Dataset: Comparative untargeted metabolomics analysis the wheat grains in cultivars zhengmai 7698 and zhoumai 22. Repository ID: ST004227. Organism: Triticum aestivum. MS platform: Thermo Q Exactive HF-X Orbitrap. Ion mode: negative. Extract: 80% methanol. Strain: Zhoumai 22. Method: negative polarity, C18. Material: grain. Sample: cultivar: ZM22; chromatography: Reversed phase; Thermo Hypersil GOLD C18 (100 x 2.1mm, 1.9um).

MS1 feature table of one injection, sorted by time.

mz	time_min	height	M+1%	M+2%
603.144	1.42	7.3e6	-	-
272.089	1.42	6.9e6	-	-
471.135	1.42	6.6e6	-	-
873.272	1.42	6.1e6	-	-
645.189	1.42	6.1e6	40	-
607.171	1.42	5.9e6	-	-
323.098	1.42	5.3e6	-	-
589.162	1.42	4.6e6	-	-
503.368	1.42	4.6e6	-	-
111.928	1.42	4.6e6	-	-
693.210	1.42	4.4e6	-	-
177.040	1.42	4.4e6	-	-
447.136	1.42	4.1e6	-	-
688.171	1.42	4.1e6	-	-
145.013	1.42	3.8e6	-	-
217.035	1.42	3.7e6	-	-
533.172	1.42	3.5e6	-	-
300.992	1.42	3.4e6	-	-
829.274	1.42	3.2e6	-	-
541.086	1.42	3.2e6	-	-
189.087	1.42	3.1e6	-	-
308.072	1.42	3.1e6	-	-
112.037	1.42	2.9e6	-	-
175.024	1.42	2.9e6	-	-
549.402	1.42	2.7e6	-	-
125.790	1.42	2.3e6	-	-
611.145	1.42	2.2e6	-	-
398.130	1.42	2.2e6	-	-
311.098	1.42	2.2e6	-	-
237.081	1.42	2.1e6	-	-
331.067	1.42	2.0e6	-	-
125.793	1.42	1.9e6	-	-
269.070	1.42	1.8e6	-	-
1313.424	1.43	5.8e6	63	40
113.023	1.43	4.6e6	-	-
695.189	1.43	4.5e6	-	-
637.216	1.43	3.4e6	-	-
223.028	1.43	3.0e6	-	-
707.273	1.43	2.8e6	-	-
811.249	1.43	2.5e6	-	-
925.243	1.43	2.4e6	-	-
500.161	1.43	2.1e6	-	-
825.253	1.43	2.1e6	-	-
129.932	1.43	1.7e6	-	-
731.235	1.43	1.3e6	-	-
1025.296	1.44	6.5e6	51	52
1129.367	1.44	6.4e6	55	-
850.225	1.44	6.1e6	32	-
785.257	1.44	3.6e6	53	50
1187.347	1.44	3.4e6	-	-
1035.326	1.44	3.3e6	-	-
235.046	1.44	2.9e6	-	-
187.024	1.44	2.8e6	-	-
662.211	1.44	2.5e6	-	-
875.287	1.44	2.3e6	-	-
831.262	1.44	2.1e6	-	-
759.219	1.44	2.0e6	-	-
548.922	1.44	2.0e6	-	-
487.130	1.44	1.7e6	-	-
866.246	1.44	1.4e6	-	-
539.176	1.44	9.6e6	-	-
133.021	1.44	8.6e6	-	-
191.027	1.44	7.1e6	-	-
828.271	1.44	6.5e6	-	-
341.140	1.44	6.4e6	-	-
503.218	1.44	6.0e6	-	-
1206.363	1.44	5.8e6	-	-
549.207	1.44	5.5e6	-	-
387.085	1.44	5.4e6	-	-
604.181	1.44	5.0e6	-	-
864.248	1.44	4.2e6	-	-
230.067	1.44	3.8e6	-	-
387.152	1.44	3.2e6	-	-
144.044	1.44	2.9e6	-	-
341.071	1.44	2.5e6	-	-
595.189	1.44	2.2e6	-	-
125.023	1.44	2.2e6	-	-
1349.397	1.44	2.1e6	-	-
160.061	1.44	1.9e6	-	-
827.198	1.44	1.9e6	-	-
489.146	1.44	1.8e6	-	-
812.268	1.44	1.7e6	-	-
182.045	1.44	1.7e6	-	-
1267.357	1.44	1.6e6	-	-
1367.412	1.44	1.5e6	-	-
781.202	1.44	1.5e6	-	-
221.575	1.45	4.4e6	-	-
486.147	1.45	3.7e6	-	-
159.029	1.45	3.3e6	-	-
943.254	1.45	2.7e6	-	-
313.114	1.45	1.7e6	-	-
341.077	1.46	5.5e6	-	-
461.151	1.46	5.2e6	-	-
503.105	1.46	4.7e6	-	-
539.076	1.46	4.3e6	-	-
377.049	1.46	3.3e6	-	-
693.257	1.46	3.1e6	-	-
1106.308	1.46	2.7e6	-	-
799.273	1.46	2.6e6	-	-
133.031	1.46	2.2e6	-	-
1137.843	1.46	2.2e6	-	-
430.128	1.46	2.1e6	-	-
387.076	1.46	2.0e6	-	-
1493.487	1.46	1.9e6	-	-
162.076	1.46	1.9e6	-	-
1087.295	1.46	1.8e6	-	-
474.147	1.46	1.7e6	-	-
221.568	1.46	1.6e6	-	-
283.103	1.46	1.3e6	-	-
344.117	1.47	3.6e6	-	-
133.027	1.47	3.1e6	-	-
371.119	1.47	2.2e6	-	-
737.236	1.47	1.7e6	-	-
135.020	1.47	1.3e6	-	-
341.089	1.48	9.0e6	-	-
133.008	1.48	8.5e6	-	-
133.000	1.48	4.8e6	-	-
341.056	1.48	3.7e6	-	-
341.147	1.48	3.3e6	-	-
153.055	1.48	2.9e6	-	-
197.045	1.48	1.6e6	-	-
241.035	1.49	4.8e6	-	-
528.157	1.49	3.6e6	-	-
976.291	1.49	2.3e6	-	-
133.028	1.49	1.5e6	-	-
1105.306	1.50	5.7e6	-	-
309.112	1.50	4.6e6	-	-
503.230	1.50	2.5e6	-	-
723.172	1.50	2.3e6	-	-
1475.477	1.50	2.0e6	-	-
813.738	1.50	1.8e6	-	-
1227.373	1.50	1.8e6	104	-
477.134	1.50	1.8e6	-	-
804.731	1.50	1.5e6	-	-
975.289	1.51	5.4e6	65	-
417.125	1.51	3.1e6	-	-
1137.342	1.51	2.6e6	-	-
116.070	1.51	2.0e6	-	-
1146.347	1.51	1.7e6	-	-
1056.314	1.52	6.2e6	72	-
690.210	1.52	5.1e6	32	-
894.261	1.52	4.9e6	78	-
764.193	1.52	4.7e6	-	-
1308.400	1.52	2.2e6	143	-
1065.823	1.52	1.7e6	-	-
593.194	1.53	6.4e6	24	-
813.236	1.53	3.4e6	-	-
885.258	1.53	1.7e6	64	-
769.226	1.53	1.6e6	-	-
1030.316	1.53	1.4e6	-	-
832.228	1.53	1.4e6	-	-
586.048	1.53	1.3e6	-	-
748.100	1.54	1.6e6	-	-
133.049	1.54	1.4e6	-	-
431.141	1.55	6.8e6	23	-
561.120	1.55	1.9e6	-	-
867.259	1.56	2.1e6	-	-
1127.283	1.57	1.7e6	-	-
555.118	1.57	1.5e6	-	-
1001.281	1.57	1.3e6	-	-
1164.336	1.57	1.3e6	46	-
1029.311	1.58	3.5e6	-	-
409.096	1.58	3.2e6	-	-
913.265	1.58	2.9e6	-	-
821.219	1.58	2.8e6	-	-
717.171	1.58	2.7e6	-	-
525.144	1.58	2.5e6	-	-
607.127	1.58	2.4e6	-	-
965.230	1.58	1.9e6	-	-
1075.318	1.58	1.7e6	-	-
675.137	1.59	2.7e6	-	-
354.061	1.59	2.1e6	-	-
633.128	1.59	1.6e6	-	-
439.075	1.60	9.4e6	18	-
141.018	1.60	2.0e6	-	-
623.113	1.64	1.6e6	-	-
587.115	1.64	1.3e6	-	-
571.149	1.65	7.7e6	24	-
112.985	1.65	6.2e6	-	-
660.169	1.65	3.9e6	-	-
113.023	1.65	2.4e6	-	-
1163.333	1.65	2.1e6	-	-
617.155	1.66	9.9e6	23	-
497.113	1.66	8.0e6	19	-
340.993	1.66	2.2e6	-	-
671.204	1.66	1.9e6	-	-
502.954	1.66	1.8e6	-	-
133.094	1.66	1.3e6	-	-
455.102	1.67	4.7e6	-	-
133.026	1.67	2.6e6	-	-
133.000	1.67	2.0e6	-	-
643.173	1.67	1.3e6	-	-
341.161	1.67	1.3e6	-	-
899.289	1.67	1.3e6	-	-
133.043	1.69	3.8e6	-	-
133.022	1.69	3.1e6	-	-
135.017	1.70	7.6e6	-	-
132.985	1.70	4.8e6	-	-
603.130	1.70	1.7e6	-	-
133.008	1.71	5.3e6	-	-
